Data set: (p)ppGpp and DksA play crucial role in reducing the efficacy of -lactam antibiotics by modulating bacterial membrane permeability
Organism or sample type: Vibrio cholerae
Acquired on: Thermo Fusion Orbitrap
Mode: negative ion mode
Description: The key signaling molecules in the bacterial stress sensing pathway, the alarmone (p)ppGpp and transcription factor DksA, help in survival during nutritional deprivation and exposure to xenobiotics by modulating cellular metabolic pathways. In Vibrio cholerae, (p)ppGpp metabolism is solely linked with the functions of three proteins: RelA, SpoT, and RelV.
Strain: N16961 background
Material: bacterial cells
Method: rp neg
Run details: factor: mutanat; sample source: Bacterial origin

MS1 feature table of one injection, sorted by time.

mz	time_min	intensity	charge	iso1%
197.9024	0.94	3.4e4	-	-
164.9272	0.94	2.0e4	-	-
177.9127	0.94	1.7e4	-	-
253.8270	0.94	1.6e4	-	-
91.0139	0.94	1.5e4	-	-
258.8191	0.94	1.5e4	-	-
136.9097	0.94	1.3e4	-	-
261.8133	0.94	1.1e4	-	-
199.8995	0.94	1.1e4	-	-
283.9028	0.94	9.4e3	-	-
189.8706	0.94	8.9e3	-	-
224.9073	0.94	7.5e3	-	-
445.0215	0.94	7.1e3	-	-
260.8161	0.94	6.4e3	-	-
170.8332	0.94	6.0e3	-	-
193.0353	0.94	5.9e3	-	-
124.8910	0.94	5.2e3	-	-
189.8614	0.94	4.3e3	-	-
319.9474	0.97	3.5e4	-	-
191.0197	0.97	2.4e4	-	-
202.9778	0.97	2.3e4	-	-
234.9396	0.97	2.1e4	-	-
216.9667	0.97	1.8e4	-	-
341.9294	0.97	1.7e4	-	-
272.9322	0.97	1.4e4	-	-
255.9290	0.97	1.1e4	-	-
236.9349	0.97	7.6e3	-	-
274.9553	0.97	6.9e3	-	-
332.9818	0.97	6.6e3	-	-
284.9544	0.97	6.4e3	-	-
132.9984	0.97	5.5e3	-	-
252.9603	0.97	5.5e3	-	-
215.9368	0.97	5.0e3	-	-
438.5842	0.97	4.9e3	-	-
299.9191	1.00	2.2e4	-	-
281.9137	1.00	1.5e4	-	-
103.9200	1.00	1.3e4	-	-
239.9739	1.00	1.1e4	-	-
248.9217	1.00	1.1e4	-	-
421.9458	1.00	1.0e4	-	-
182.9000	1.00	8.4e3	-	-
136.8627	1.00	6.7e3	-	-
367.9065	1.00	6.6e3	-	-
300.9267	1.00	5.2e3	-	-
257.8567	1.00	4.9e3	-	-
391.0163	1.03	3.3e4	-	-
243.0988	1.03	1.1e4	-	-
222.9973	1.03	7.0e3	-	-
211.0823	1.03	6.3e3	-	-
127.0399	1.03	5.1e3	-	-
186.9340	1.03	3.3e3	-	-
180.8996	1.05	2.5e4	-	-
239.9876	1.05	1.5e4	-	-
68.9956	1.05	1.3e4	-	-
137.8989	1.05	9.7e3	-	-
166.9243	1.05	7.3e3	-	-
480.0775	1.05	6.4e3	-	-
179.9027	1.05	4.3e3	-	-
145.0141	1.08	2.7e4	-	-
482.1024	1.08	2.6e4	-	-
114.9339	1.08	2.5e4	-	-
148.9187	1.08	2.2e4	-	-
245.1144	1.08	2.0e4	-	-
260.9943	1.08	1.7e4	-	-
232.9319	1.08	1.2e4	-	-
362.8756	1.08	1.2e4	-	-
278.0551	1.08	7.8e3	-	-
262.0020	1.08	7.2e3	-	-
248.8873	1.08	5.7e3	-	-
377.8439	1.08	5.4e3	-	-
308.9785	1.08	4.1e3	-	-
320.8866	1.08	3.7e3	-	-
246.8645	1.08	3.1e3	-	-
242.0784	1.11	2.9e4	-	-
116.0351	1.11	2.9e4	-	-
146.0821	1.11	2.7e4	-	-
347.0529	1.11	2.5e4	-	-
221.9469	1.11	2.0e4	-	-
241.8922	1.11	1.8e4	-	-
391.9005	1.11	1.5e4	-	-
90.9926	1.11	1.4e4	-	-
536.8230	1.11	1.4e4	-	-
251.0775	1.11	1.1e4	-	-
136.8629	1.11	1.1e4	-	-
209.0667	1.11	8.7e3	-	-
146.9612	1.11	8.2e3	-	-
342.8250	1.11	5.8e3	-	-
160.8926	1.11	5.1e3	-	-
291.8746	1.11	4.8e3	-	-
232.9445	1.11	4.5e3	-	-
175.9594	1.11	4.1e3	-	-
288.0840	1.14	2.1e4	-	-
369.0219	1.14	1.7e4	-	-
490.8175	1.14	1.5e4	-	-
189.9315	1.14	1.4e4	-	-
145.9416	1.14	1.1e4	-	-
439.0965	1.14	6.4e3	-	-
187.0724	1.14	6.1e3	-	-
291.0835	1.14	6.0e3	-	-
143.8650	1.14	5.8e3	-	-
490.9784	1.14	5.7e3	-	-
348.0371	1.14	5.4e3	-	-
303.0064	1.14	5.2e3	-	-
466.0149	1.14	4.3e3	-	-
694.1034	1.14	3.7e3	-	-
404.0146	1.17	2.7e4	-	-
444.9731	1.17	2.5e4	-	-
384.0329	1.17	2.5e4	-	-
186.0188	1.17	2.4e4	-	-
133.0154	1.17	2.2e4	-	-
286.0172	1.17	2.0e4	-	-
264.0727	1.17	1.9e4	-	-
409.0518	1.17	1.6e4	-	-
300.0855	1.17	1.6e4	-	-
431.0337	1.17	1.6e4	-	-
196.0476	1.17	1.5e4	-	-
445.9816	1.17	1.4e4	-	-
444.0328	1.17	1.4e4	-	-
151.0390	1.17	1.3e4	-	-
482.0308	1.17	1.3e4	-	-
208.0008	1.17	1.2e4	-	-
693.1192	1.17	1.0e4	-	-
506.9733	1.17	9.7e3	-	-
294.9647	1.17	9.6e3	-	-
269.0758	1.17	9.3e3	-	-
406.0118	1.17	9.2e3	-	-
363.0481	1.17	9.2e3	-	-
420.0096	1.17	7.1e3	-	-
148.9389	1.17	7.0e3	-	-
396.0816	1.17	6.7e3	-	-
461.9760	1.17	6.6e3	-	-
447.9812	1.17	3.9e3	-	-
177.9570	1.17	3.4e3	-	-
257.0435	1.20	3.2e4	-	-
113.0242	1.20	2.3e4	-	-
149.0454	1.20	1.7e4	-	-
112.0169	1.20	1.3e4	-	-
91.0142	1.20	1.3e4	-	-
365.9892	1.20	1.1e4	-	-
179.0073	1.20	1.0e4	-	-
143.0348	1.20	8.8e3	-	-
430.0382	1.20	8.6e3	-	-
512.9605	1.20	8.5e3	-	-
320.8645	1.20	7.3e3	-	-
134.9878	1.20	5.6e3	-	-
452.0204	1.20	5.3e3	-	-
430.0173	1.20	4.4e3	-	-
531.2422	1.20	3.8e3	-	-
144.9233	1.23	2.1e4	-	-
218.9824	1.23	1.2e4	-	-
176.9981	1.23	9.0e3	-	-
171.0298	1.23	5.5e3	-	-
274.8590	1.23	3.2e3	-	-
213.8893	1.26	2.6e4	-	-
174.0019	1.26	2.5e4	-	-
215.8864	1.26	1.9e4	-	-
146.9829	1.26	1.5e4	-	-
204.9934	1.26	1.2e4	-	-
123.9463	1.26	1.2e4	-	-
188.9492	1.26	1.1e4	-	-
223.9181	1.26	1.1e4	-	-
283.9294	1.26	9.6e3	-	-
118.9323	1.26	5.8e3	-	-
114.0195	1.26	5.2e3	-	-
437.9060	1.26	5.0e3	-	-
191.9311	1.26	4.4e3	-	-
201.1133	1.26	3.4e3	-	-
278.8534	1.26	3.3e3	-	-
234.0621	1.29	2.3e4	-	-
358.9883	1.29	7.3e3	-	-
250.9372	1.29	5.9e3	-	-
173.1182	1.29	4.4e3	-	-
199.8902	1.29	3.8e3	-	-
148.0436	1.32	2.7e4	-	-
292.9664	1.32	1.3e4	-	-
216.0313	1.32	1.3e4	-	-
249.0552	1.32	7.7e3	-	-
293.9743	1.32	7.3e3	-	-
159.8785	1.32	6.7e3	-	-
391.0545	1.32	6.1e3	-	-
91.2347	1.32	5.2e3	-	-
149.0243	1.32	4.0e3	-	-
137.0355	1.35	2.0e4	-	-
191.8550	1.35	1.0e4	-	-
700.0777	1.35	8.7e3	-	-
396.0462	1.35	8.4e3	-	-
185.8656	1.35	6.6e3	-	-
159.8938	1.35	4.9e3	-	-
367.9068	1.35	3.8e3	-	-
212.8847	1.35	3.8e3	-	-
297.9008	1.35	3.3e3	-	-
284.9580	1.38	3.4e4	-	-
267.9552	1.38	2.8e4	-	-
257.9998	1.38	2.3e4	-	-
256.0045	1.38	1.8e4	-	-
308.9584	1.38	1.7e4	-	-
302.9240	1.38	1.6e4	-	-
352.9065	1.38	1.5e4	-	-
362.9354	1.38	1.4e4	-	-
181.9804	1.38	1.4e4	-	-
283.9995	1.38	1.3e4	-	-
250.9529	1.38	1.2e4	-	-
232.8587	1.38	9.9e3	-	-
325.0890	1.38	8.5e3	-	-
262.9119	1.38	7.9e3	-	-
249.8944	1.38	5.8e3	-	-
352.9455	1.38	5.4e3	-	-
166.0509	1.38	4.3e3	-	-
161.9136	1.38	3.9e3	-	-
160.8437	1.38	2.9e3	-	-
294.8923	1.41	2.5e4	-	-
251.9828	1.41	2.4e4	-	-
269.9556	1.41	2.1e4	-	-
333.9819	1.41	1.7e4	-	-
197.8898	1.41	1.6e4	-	-
286.8606	1.41	1.4e4	-	-
240.9241	1.41	1.4e4	-	-
380.9403	1.41	1.4e4	-	-
221.9500	1.41	1.3e4	-	-
303.9359	1.41	1.1e4	-	-
308.0989	1.41	1.0e4	-	-
325.9872	1.41	1.0e4	-	-
274.9166	1.41	9.7e3	-	-
195.9680	1.41	9.1e3	-	-
335.9428	1.41	8.9e3	-	-
264.9004	1.41	8.2e3	-	-
329.9431	1.41	7.7e3	-	-
319.9704	1.41	7.6e3	-	-
271.9510	1.41	7.0e3	-	-
284.8383	1.41	6.4e3	-	-
123.0213	1.41	5.6e3	-	-
506.9734	1.41	4.5e3	-	-
511.7923	1.41	3.9e3	-	-
165.8943	1.41	3.5e3	-	-
286.9458	1.44	9.0e3	-	-
245.9470	1.44	8.7e3	-	-
188.9331	1.44	8.5e3	-	-
215.0174	1.44	8.3e3	-	-
91.0125	1.44	5.5e3	-	-
452.0201	1.44	4.8e3	-	-
150.9162	1.44	4.2e3	-	-
102.9486	1.47	1.2e4	-	-
323.9004	1.47	1.2e4	-	-
136.8628	1.47	1.1e4	-	-
554.8334	1.47	7.8e3	-	-
162.8933	1.47	6.2e3	-	-
275.8799	1.50	2.6e4	-	-
194.9243	1.50	2.3e4	-	-
118.9267	1.50	1.6e4	-	-
309.8565	1.50	1.3e4	-	-
261.8511	1.50	1.1e4	-	-
90.9954	1.50	8.9e3	-	-
223.8395	1.50	7.8e3	-	-
182.9193	1.50	7.4e3	-	-
311.8520	1.50	5.7e3	-	-
587.0300	1.50	5.7e3	-	-
326.8467	1.50	4.6e3	-	-
155.0348	1.50	4.0e3	-	-
165.9291	1.50	4.0e3	-	-
163.9134	1.50	3.9e3	-	-
134.8647	1.53	2.6e4	-	-
179.9362	1.53	2.3e4	-	-
307.8562	1.53	1.8e4	-	-
150.9827	1.53	1.5e4	-	-
348.8593	1.53	1.5e4	-	-
146.9613	1.53	9.6e3	-	-
163.8973	1.53	9.6e3	-	-
365.8837	1.53	9.4e3	-	-
228.9047	1.53	8.2e3	-	-
186.8976	1.53	6.9e3	-	-
214.8926	1.53	5.9e3	-	-
309.8797	1.53	5.3e3	-	-
320.8865	1.53	4.0e3	-	-
311.8336	1.53	3.6e3	-	-
334.8803	1.53	3.5e3	-	-
352.8538	1.56	3.2e4	-	-
163.9413	1.56	2.1e4	-	-
205.9359	1.56	1.9e4	-	-
156.0301	1.56	1.2e4	-	-
159.8867	1.56	5.4e3	-	-
392.8684	1.56	4.5e3	-	-
324.8463	1.56	4.3e3	-	-
194.8557	1.56	4.3e3	-	-
307.8959	1.56	4.2e3	-	-
248.9785	1.56	4.0e3	-	-
363.8930	1.56	3.9e3	-	-
414.7895	1.56	3.4e3	-	-
233.9309	1.59	3.5e4	-	-
245.8949	1.59	2.8e4	-	-
111.0086	1.59	2.5e4	-	-
226.9093	1.59	1.7e4	-	-
134.8660	1.59	1.7e4	-	-
91.0141	1.59	1.6e4	-	-
241.8991	1.59	1.4e4	-	-
149.0454	1.59	1.3e4	-	-
259.0073	1.59	1.1e4	-	-
90.9924	1.59	1.1e4	-	-
280.9893	1.59	9.1e3	-	-
416.8469	1.59	8.2e3	-	-
98.9557	1.59	7.6e3	-	-
240.9028	1.59	7.3e3	-	-
345.9317	1.59	6.0e3	-	-
211.9145	1.59	6.0e3	-	-
102.0276	1.59	5.7e3	-	-
169.8336	1.59	5.4e3	-	-
73.0293	1.59	5.4e3	-	-
350.8584	1.59	5.3e3	-	-
330.8993	1.59	4.3e3	-	-
282.8802	1.59	4.3e3	-	-
196.9218	1.59	4.0e3	-	-
197.8521	1.59	3.5e3	-	-
170.9451	1.59	2.8e3	-	-
161.0454	1.62	3.3e4	-	-
257.0435	1.62	2.3e4	-	-
216.8804	1.62	1.8e4	-	-
216.8771	1.62	1.6e4	-	-
167.0210	1.62	1.5e4	-	-
284.0626	1.62	1.5e4	-	-
260.9165	1.62	1.3e4	-	-
245.1144	1.62	1.3e4	-	-
169.0118	1.62	1.2e4	-	-
328.9039	1.62	1.1e4	-	-
136.8630	1.62	9.8e3	-	-
357.9243	1.62	9.8e3	-	-
259.0406	1.62	7.1e3	-	-
213.0017	1.62	6.6e3	-	-
150.9343	1.62	5.4e3	-	-
369.8440	1.62	5.3e3	-	-
116.9207	1.62	5.1e3	-	-
322.8870	1.62	4.9e3	-	-
168.8362	1.62	4.9e3	-	-
324.9427	1.62	4.2e3	-	-
183.9131	1.62	4.2e3	-	-
158.8466	1.62	3.9e3	-	-
327.8773	1.62	3.8e3	-	-
257.9549	1.62	3.5e3	-	-
277.0119	1.62	3.4e3	-	-
324.8589	1.62	3.2e3	-	-
128.8779	1.62	3.2e3	-	-
219.8627	1.64	9.7e3	-	-
319.9838	1.64	8.2e3	-	-
234.8558	1.64	5.6e3	-	-
117.9357	1.64	5.2e3	-	-
263.9571	1.64	4.7e3	-	-
115.0147	1.64	4.4e3	-	-
125.0243	1.64	4.1e3	-	-
235.0039	1.64	3.9e3	-	-
152.9253	1.64	3.8e3	-	-
384.9355	1.64	2.6e3	-	-
173.0088	1.67	7.8e3	-	-
148.0614	1.67	6.5e3	-	-
333.9383	1.67	4.6e3	-	-
217.8501	1.67	3.6e3	-	-
231.8713	1.70	1.2e4	-	-
366.0710	1.70	1.1e4	-	-
232.0828	1.70	8.4e3	-	-
244.8847	1.70	5.0e3	-	-
273.1206	1.70	4.2e3	-	-
247.9237	1.70	3.3e3	-	-
250.9211	1.70	3.1e3	-	-
155.0097	1.70	3.1e3	-	-
347.9412	1.73	3.5e4	-	-
220.0089	1.73	3.3e4	-	-
279.9538	1.73	3.2e4	-	-
136.0281	1.73	3.2e4	-	-
229.8743	1.73	3.1e4	-	-
192.9898	1.73	2.2e4	-	-
287.9964	1.73	2.0e4	-	-
325.9593	1.73	2.0e4	-	-
171.0079	1.73	1.4e4	-	-
242.8876	1.73	1.3e4	-	-
234.9562	1.73	1.2e4	-	-
237.9304	1.73	1.2e4	-	-
332.9768	1.73	1.0e4	-	-
277.9676	1.73	9.4e3	-	-
277.8769	1.73	8.9e3	-	-
397.9236	1.73	7.6e3	-	-
304.9440	1.73	6.7e3	-	-
282.9622	1.73	6.5e3	-	-
316.9992	1.73	6.3e3	-	-
264.0741	1.73	5.8e3	-	-
295.9054	1.73	5.8e3	-	-
254.9902	1.73	5.3e3	-	-
348.9493	1.73	5.3e3	-	-
251.9588	1.73	4.7e3	-	-
264.9893	1.73	4.6e3	-	-
244.1304	1.73	4.4e3	-	-
181.0367	1.76	2.8e4	-	-
92.0252	1.76	2.4e4	-	-
196.0227	1.76	1.7e4	-	-
260.9774	1.76	1.5e4	-	-
325.8624	1.76	1.3e4	-	-
292.9883	1.76	1.2e4	-	-
415.9287	1.76	1.0e4	-	-
236.9565	1.76	1.0e4	-	-
173.0090	1.76	9.4e3	-	-
302.9436	1.76	9.2e3	-	-
393.9467	1.76	8.9e3	-	-
213.0129	1.76	7.7e3	-	-
304.9866	1.76	5.9e3	-	-
